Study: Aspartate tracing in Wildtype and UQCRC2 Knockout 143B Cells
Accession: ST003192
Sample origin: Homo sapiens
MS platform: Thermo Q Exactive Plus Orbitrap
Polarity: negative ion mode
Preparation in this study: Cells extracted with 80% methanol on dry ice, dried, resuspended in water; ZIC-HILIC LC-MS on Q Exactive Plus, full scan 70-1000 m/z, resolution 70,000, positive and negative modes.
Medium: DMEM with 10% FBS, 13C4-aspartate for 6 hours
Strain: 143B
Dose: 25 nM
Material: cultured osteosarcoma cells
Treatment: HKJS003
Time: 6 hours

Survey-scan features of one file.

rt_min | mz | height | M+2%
1.47 | 309.222 | 2.6e4 | -
1.47 | 285.222 | 2.6e4 | -
1.47 | 475.261 | 3.2e4 | -
1.47 | 538.519 | 2.7e4 | -
1.47 | 327.232 | 2.5e4 | -
1.49 | 327.190 | 6.2e4 | -
1.49 | 740.523 | 5.6e4 | -
1.49 | 341.206 | 3.4e4 | -
1.49 | 84.989 | 3.2e4 | -
1.49 | 827.563 | 2.8e4 | -
1.49 | 120.044 | 2.5e4 | -
1.49 | 351.220 | 2.4e4 | -
1.50 | 410.237 | 2.7e4 | -
1.52 | 892.570 | 1.2e5 | -
1.52 | 852.576 | 8.0e4 | -
1.52 | 791.541 | 5.5e4 | -
1.52 | 328.183 | 3.0e4 | -
1.52 | 697.480 | 5.3e4 | -
1.52 | 309.279 | 3.8e4 | -
1.52 | 397.226 | 3.1e4 | -
1.52 | 404.256 | 2.4e4 | -
1.52 | 618.582 | 2.4e4 | -
1.52 | 647.617 | 2.3e4 | -
1.54 | 742.539 | 1.8e5 | -
1.54 | 750.545 | 1.7e5 | 33
1.54 | 716.524 | 1.3e5 | -
1.54 | 896.601 | 7.3e4 | -
1.54 | 826.560 | 6.0e4 | -
1.54 | 714.508 | 5.7e4 | -
1.54 | 761.546 | 4.0e4 | -
1.54 | 158.081 | 3.7e4 | -
1.54 | 149.008 | 3.5e4 | -
1.54 | 119.034 | 3.2e4 | -
1.54 | 165.018 | 3.0e4 | -
1.54 | 313.078 | 2.8e4 | -
1.54 | 207.138 | 2.5e4 | -
1.54 | 164.107 | 2.4e4 | -
1.55 | 672.469 | 6.3e4 | -
1.55 | 688.492 | 4.2e4 | -
1.55 | 644.598 | 4.1e4 | -
1.55 | 307.194 | 3.9e4 | -
1.55 | 619.433 | 2.7e4 | -
1.55 | 267.143 | 2.5e4 | -
1.57 | 870.586 | 2.5e5 | -
1.57 | 764.563 | 1.9e5 | -
1.57 | 828.576 | 1.5e5 | -
1.57 | 894.586 | 9.9e4 | -
1.57 | 279.163 | 9.7e4 | -
1.57 | 645.449 | 8.3e4 | -
1.57 | 768.549 | 5.9e4 | -
1.57 | 353.200 | 4.6e4 | -
1.57 | 341.187 | 4.6e4 | -
1.57 | 299.158 | 3.2e4 | -
1.57 | 99.924 | 3.1e4 | -
1.57 | 309.174 | 8.4e4 | 21
1.57 | 646.614 | 4.7e4 | -
1.57 | 698.485 | 3.2e4 | -
1.57 | 583.360 | 2.7e4 | -
1.59 | 806.554 | 1.3e5 | -
1.59 | 854.591 | 1.1e5 | -
1.59 | 778.561 | 9.8e4 | -
1.59 | 239.059 | 7.4e4 | -
1.59 | 157.115 | 7.1e4 | -
1.59 | 832.570 | 6.6e4 | -
1.59 | 758.570 | 5.9e4 | -
1.59 | 780.541 | 4.2e4 | -
1.59 | 91.029 | 3.5e4 | -
1.59 | 91.288 | 3.3e4 | -
1.59 | 136.890 | 3.2e4 | -
1.59 | 297.046 | 3.1e4 | -
1.59 | 305.248 | 2.9e4 | -
1.59 | 303.199 | 2.8e4 | -
1.59 | 183.065 | 2.6e4 | -
1.59 | 616.470 | 1.4e5 | -
1.59 | 584.357 | 4.3e4 | -
1.59 | 283.280 | 4.1e4 | -
1.59 | 337.184 | 2.8e4 | -
1.59 | 311.187 | 2.6e4 | -
1.59 | 255.254 | 2.3e4 | -
1.59 | 420.260 | 2.3e4 | -
1.61 | 671.465 | 1.0e5 | -
1.61 | 283.137 | 5.7e4 | -
1.61 | 125.899 | 5.5e4 | -
1.61 | 725.512 | 3.9e4 | -
1.61 | 280.236 | 3.2e4 | -
1.61 | 730.539 | 3.0e4 | -
1.61 | 237.133 | 2.8e4 | -
1.61 | 323.189 | 2.5e4 | -
1.61 | 157.187 | 2.5e4 | -
1.62 | 673.480 | 1.8e5 | 16
1.62 | 275.168 | 1.2e5 | -
1.62 | 309.153 | 6.3e4 | -
1.62 | 445.272 | 5.8e4 | -
1.62 | 642.486 | 3.4e4 | -
1.62 | 307.158 | 3.0e4 | -
1.64 | 804.576 | 1.2e5 | -
1.64 | 765.573 | 9.0e4 | -
1.64 | 743.543 | 8.8e4 | -
1.64 | 254.220 | 8.6e4 | -
1.64 | 91.176 | 7.4e4 | -
1.64 | 856.606 | 7.3e4 | -
1.64 | 700.501 | 6.6e4 | -
1.64 | 283.110 | 5.5e4 | -
1.64 | 898.615 | 4.5e4 | -
1.64 | 269.121 | 3.9e4 | -
1.64 | 162.957 | 3.7e4 | -
1.64 | 163.060 | 3.6e4 | -
1.64 | 873.603 | 3.4e4 | -
1.64 | 153.054 | 3.1e4 | -
1.64 | 126.091 | 3.1e4 | -
1.64 | 882.622 | 3.1e4 | -
1.64 | 116.933 | 3.1e4 | -
1.64 | 94.067 | 2.7e4 | -
1.64 | 121.064 | 2.7e4 | -
1.64 | 227.211 | 2.6e4 | -
1.64 | 295.137 | 7.0e4 | 29
1.64 | 647.464 | 2.9e4 | -
1.64 | 293.142 | 2.9e4 | -
1.66 | 239.201 | 6.5e4 | -
1.66 | 834.585 | 5.4e4 | -
1.66 | 745.558 | 5.3e4 | -
1.66 | 832.607 | 4.6e4 | -
1.66 | 897.604 | 4.4e4 | -
1.66 | 728.523 | 3.8e4 | -
1.66 | 227.189 | 2.8e4 | -
1.66 | 320.189 | 2.6e4 | -
1.67 | 699.496 | 1.2e5 | -
1.67 | 419.256 | 8.5e4 | -
1.67 | 325.157 | 3.7e4 | -
1.67 | 294.179 | 3.4e4 | -
1.67 | 659.501 | 3.3e4 | -
1.67 | 314.167 | 3.2e4 | -
1.67 | 582.341 | 3.1e4 | -
1.67 | 618.486 | 2.7e4 | -
1.67 | 327.164 | 2.5e4 | -
1.69 | 806.591 | 2.3e5 | 19
1.69 | 107.035 | 1.0e5 | -
1.69 | 223.028 | 9.6e4 | -
1.69 | 248.079 | 8.6e4 | -
1.69 | 277.144 | 7.9e4 | -
1.69 | 195.138 | 6.4e4 | -
1.69 | 299.258 | 5.1e4 | -
1.69 | 235.137 | 4.6e4 | -
1.69 | 108.020 | 4.5e4 | -
1.69 | 187.107 | 3.3e4 | -
1.69 | 180.991 | 3.2e4 | -
1.69 | 249.153 | 1.5e5 | 8
1.69 | 283.191 | 4.7e4 | -
1.69 | 281.121 | 2.7e4 | -
1.69 | 414.213 | 2.5e4 | -
1.71 | 744.555 | 1.3e5 | -
1.71 | 271.227 | 9.6e4 | -
1.71 | 796.561 | 4.7e4 | -
1.71 | 874.616 | 4.2e4 | -
1.71 | 241.071 | 3.8e4 | -
1.71 | 283.146 | 3.6e4 | -
1.71 | 256.191 | 3.0e4 | -
1.71 | 115.002 | 3.0e4 | -
1.71 | 252.073 | 2.9e4 | -
1.71 | 289.184 | 2.7e4 | -
1.71 | 313.129 | 2.4e4 | -
1.71 | 255.210 | 2.3e4 | -
1.71 | 251.201 | 2.3e4 | -
1.71 | 236.096 | 1.2e5 | -
1.71 | 599.320 | 3.8e4 | -
1.71 | 378.166 | 3.8e4 | -
1.73 | 115.039 | 2.2e5 | -
1.73 | 225.185 | 8.6e4 | -
1.73 | 285.206 | 4.9e4 | -
1.73 | 285.133 | 4.8e4 | -
1.73 | 229.208 | 4.7e4 | -
1.73 | 241.144 | 4.6e4 | -
1.73 | 311.149 | 4.3e4 | -
1.73 | 152.070 | 3.9e4 | -
1.73 | 239.128 | 3.7e4 | -
1.73 | 141.018 | 3.7e4 | -
1.73 | 214.188 | 3.3e4 | -
1.73 | 149.059 | 3.2e4 | -
1.73 | 255.123 | 3.2e4 | -
1.73 | 362.145 | 3.1e4 | -
1.73 | 183.065 | 3.0e4 | -
1.73 | 835.589 | 3.0e4 | -
1.74 | 225.149 | 5.1e4 | -
1.74 | 299.201 | 4.1e4 | -
1.74 | 435.251 | 2.3e4 | -
1.76 | 781.579 | 5.1e4 | -
1.76 | 223.133 | 4.1e4 | -
1.76 | 311.222 | 3.5e4 | -
1.76 | 313.238 | 3.3e4 | -
1.76 | 93.030 | 2.6e4 | -
1.76 | 120.044 | 2.5e4 | -
1.76 | 271.155 | 2.5e4 | -
1.76 | 130.991 | 2.5e4 | -
1.76 | 353.048 | 8.0e4 | -
1.76 | 243.196 | 5.0e4 | -
1.76 | 409.235 | 3.1e4 | -
1.78 | 211.133 | 1.2e5 | -
1.78 | 144.065 | 2.9e4 | -
1.79 | 685.516 | 2.5e4 | -
1.81 | 157.128 | 6.9e4 | -
1.81 | 207.138 | 5.4e4 | -
1.81 | 249.149 | 4.6e4 | -
1.81 | 850.607 | 3.1e4 | -
1.81 | 254.148 | 2.8e4 | -
1.83 | 209.154 | 1.9e5 | -
1.83 | 329.190 | 1.1e5 | -
1.83 | 150.001 | 3.7e4 | -
1.83 | 97.064 | 2.7e4 | -
1.86 | 91.021 | 2.5e5 | -
1.86 | 121.039 | 2.4e5 | -
1.86 | 253.144 | 2.0e5 | -
1.86 | 83.024 | 1.9e5 | -
1.86 | 780.575 | 8.6e4 | -
1.86 | 125.899 | 6.2e4 | -
1.86 | 215.128 | 4.3e4 | -
1.86 | 105.018 | 4.0e4 | -
1.86 | 92.024 | 3.7e4 | -
1.86 | 287.222 | 3.3e4 | -
1.86 | 255.160 | 3.3e4 | -
1.86 | 127.013 | 3.2e4 | -
1.86 | 184.097 | 3.1e4 | -
1.86 | 229.180 | 2.8e4 | -
1.86 | 136.890 | 2.8e4 | -
1.86 | 99.018 | 2.7e4 | -
1.86 | 220.100 | 2.7e4 | -
1.86 | 236.078 | 2.6e4 | -
1.88 | 157.128 | 7.9e4 | -
1.88 | 556.325 | 5.0e4 | -
1.88 | 149.008 | 4.3e4 | -
1.88 | 116.933 | 2.8e4 | -
1.88 | 152.107 | 2.3e4 | -
1.90 | 165.040 | 1.7e5 | -
1.90 | 873.670 | 7.5e4 | -
1.90 | 117.033 | 6.1e4 | -
1.90 | 98.948 | 2.9e4 | -
1.91 | 273.134 | 4.8e4 | -
1.93 | 74.005 | 7.1e4 | -
1.93 | 171.059 | 5.0e4 | -
1.93 | 396.086 | 4.3e4 | -
1.93 | 177.091 | 4.2e4 | -
1.93 | 158.060 | 3.9e4 | -
1.93 | 157.113 | 3.4e4 | -
1.93 | 667.189 | 2.9e4 | -
1.93 | 329.233 | 2.3e4 | -
1.93 | 568.335 | 2.4e4 | -
1.95 | 874.673 | 4.3e4 | -
1.95 | 149.096 | 2.9e4 | -
1.95 | 121.064 | 2.9e4 | -
1.95 | 84.950 | 2.8e4 | -
1.98 | 107.035 | 1.2e5 | -
1.98 | 132.055 | 1.0e5 | -
1.98 | 108.020 | 4.7e4 | -
1.98 | 120.055 | 4.3e4 | -
1.98 | 137.034 | 3.1e4 | -
1.98 | 82.040 | 2.7e4 | -
1.98 | 183.065 | 2.6e4 | -
2.00 | 157.128 | 7.9e4 | -
2.00 | 307.112 | 5.6e4 | -
2.00 | 156.102 | 4.3e4 | -
2.00 | 211.169 | 3.4e4 | -
2.00 | 96.976 | 2.8e4 | -
2.00 | 139.039 | 2.5e4 | -
2.00 | 92.024 | 2.4e4 | -
2.00 | 358.186 | 2.9e4 | -
2.02 | 343.131 | 4.0e4 | -
2.02 | 179.070 | 3.8e4 | -
2.02 | 184.097 | 3.2e4 | -
2.02 | 111.080 | 2.5e4 | -
2.03 | 391.285 | 1.9e5 | 4
2.03 | 226.180 | 3.5e4 | -
2.05 | 157.116 | 7.8e4 | -
2.05 | 163.075 | 4.4e4 | -
2.05 | 179.055 | 3.8e4 | -
2.05 | 198.112 | 2.5e4 | -
2.07 | 187.006 | 6.7e4 | -
2.07 | 109.028 | 3.7e4 | -
2.07 | 85.998 | 3.3e4 | -
2.07 | 144.073 | 3.2e4 | -
2.07 | 193.086 | 2.9e4 | -
2.08 | 246.039 | 2.5e4 | -
2.10 | 125.899 | 4.7e4 | -
2.10 | 156.138 | 3.0e4 | -
2.10 | 139.111 | 2.4e4 | -
2.12 | 165.018 | 3.9e4 | -
2.12 | 229.107 | 2.7e4 | -
2.13 | 228.160 | 4.6e4 | -
2.13 | 390.170 | 3.9e4 | -
2.15 | 255.113 | 7.0e4 | -
2.15 | 213.112 | 5.4e4 | -
2.15 | 188.038 | 5.2e4 | -
2.15 | 166.086 | 3.1e4 | -
2.15 | 348.121 | 3.0e4 | -
2.15 | 115.002 | 2.8e4 | -
2.15 | 291.145 | 2.8e4 | -
2.15 | 165.091 | 2.4e4 | -
2.15 | 431.228 | 3.6e4 | -
2.17 | 157.115 | 7.3e4 | -
2.17 | 301.121 | 4.4e4 | -
2.17 | 300.181 | 7.4e4 | -
2.17 | 227.092 | 2.7e4 | -
2.19 | 215.092 | 5.7e4 | -
2.19 | 149.059 | 4.3e4 | -
2.19 | 143.914 | 4.2e4 | -
2.19 | 105.018 | 3.2e4 | -
2.19 | 195.102 | 3.1e4 | -
2.19 | 315.181 | 3.0e4 | -
2.19 | 121.064 | 3.0e4 | -
2.19 | 385.209 | 2.9e4 | -
2.19 | 182.045 | 2.9e4 | -
2.19 | 152.034 | 2.6e4 | -
2.19 | 178.086 | 2.5e4 | -
2.20 | 314.172 | 3.3e4 | -
2.20 | 261.134 | 3.1e4 | -
2.20 | 359.171 | 2.7e4 | -
2.20 | 417.212 | 2.6e4 | -
2.22 | 90.008 | 1.8e5 | -
2.22 | 400.197 | 3.7e4 | -
2.22 | 187.060 | 3.3e4 | -
2.22 | 260.113 | 2.6e4 | -
2.22 | 186.084 | 2.6e4 | -
2.22 | 159.892 | 2.4e4 | -
2.24 | 116.927 | 2.3e5 | -
2.24 | 108.020 | 5.1e4 | -
2.24 | 240.870 | 4.2e4 | -
2.24 | 201.076 | 3.7e4 | -
2.24 | 275.103 | 3.6e4 | -
2.24 | 94.992 | 3.0e4 | -
2.24 | 138.055 | 2.9e4 | -
2.24 | 170.100 | 2.7e4 | -
2.25 | 238.869 | 3.1e4 | -
2.27 | 157.116 | 8.0e4 | -
2.27 | 237.871 | 3.5e4 | -
2.27 | 162.892 | 3.4e4 | -
2.27 | 197.081 | 2.8e4 | -
2.27 | 98.948 | 2.7e4 | -
2.27 | 187.106 | 2.5e4 | -
2.29 | 213.963 | 6.8e4 | -
2.29 | 114.935 | 5.6e4 | -
2.29 | 208.097 | 2.4e4 | -
2.32 | 98.023 | 2.0e5 | -
2.32 | 107.035 | 1.7e5 | -
2.32 | 92.024 | 5.6e4 | -
2.32 | 124.050 | 4.6e4 | -
2.32 | 136.039 | 4.4e4 | -
2.32 | 148.050 | 4.4e4 | -
2.32 | 136.050 | 3.7e4 | -
2.32 | 82.040 | 3.6e4 | -
2.32 | 99.018 | 3.5e4 | -
2.32 | 150.055 | 2.9e4 | -
2.32 | 95.024 | 2.7e4 | -
2.32 | 173.044 | 2.4e4 | -
2.34 | 156.138 | 2.8e4 | -
2.36 | 120.044 | 3.7e4 | -
2.36 | 113.096 | 2.6e4 | -
2.39 | 150.000 | 6.2e4 | -
2.39 | 114.935 | 5.5e4 | -
2.39 | 108.020 | 5.1e4 | -
2.39 | 172.097 | 2.8e4 | -
2.39 | 164.107 | 2.6e4 | -
2.41 | 192.065 | 2.2e5 | -
2.41 | 90.008 | 2.2e5 | -
2.41 | 139.111 | 3.0e4 | -
2.41 | 234.872 | 2.7e4 | -
2.44 | 157.115 | 8.4e4 | -
2.44 | 133.064 | 4.9e4 | -
2.44 | 105.033 | 3.3e4 | -
2.44 | 105.934 | 3.1e4 | -
2.44 | 198.113 | 3.0e4 | -
2.44 | 138.055 | 2.8e4 | -
2.44 | 133.086 | 2.4e4 | -
2.44 | 191.107 | 2.4e4 | -
2.46 | 91.021 | 2.5e5 | -
2.46 | 123.080 | 5.1e4 | -
2.46 | 137.023 | 4.3e4 | -
2.46 | 150.066 | 3.7e4 | -
2.46 | 154.946 | 3.3e4 | -
2.46 | 134.034 | 3.3e4 | -
2.46 | 99.924 | 3.2e4 | -
2.46 | 126.091 | 3.1e4 | -
2.46 | 136.890 | 3.1e4 | -
2.46 | 214.188 | 3.0e4 | -
2.46 | 109.941 | 2.3e4 | -
2.47 | 241.119 | 4.4e4 | -
2.49 | 111.080 | 2.9e4 | -
2.49 | 186.084 | 2.9e4 | -
2.51 | 134.006 | 5.5e4 | -
2.51 | 125.899 | 4.8e4 | -
2.51 | 84.950 | 2.7e4 | -
2.54 | 157.116 | 6.9e4 | -
2.54 | 215.164 | 2.3e4 | -
2.56 | 115.039 | 2.2e5 | -
2.56 | 134.864 | 3.6e4 | -
2.58 | 125.899 | 3.5e4 | -
2.58 | 179.055 | 3.0e4 | -
2.58 | 167.835 | 2.8e4 | -
2.58 | 201.149 | 2.7e4 | -
2.58 | 128.070 | 2.7e4 | -
2.61 | 105.988 | 7.4e4 | -
2.61 | 157.115 | 7.2e4 | -
2.61 | 108.020 | 4.8e4 | -
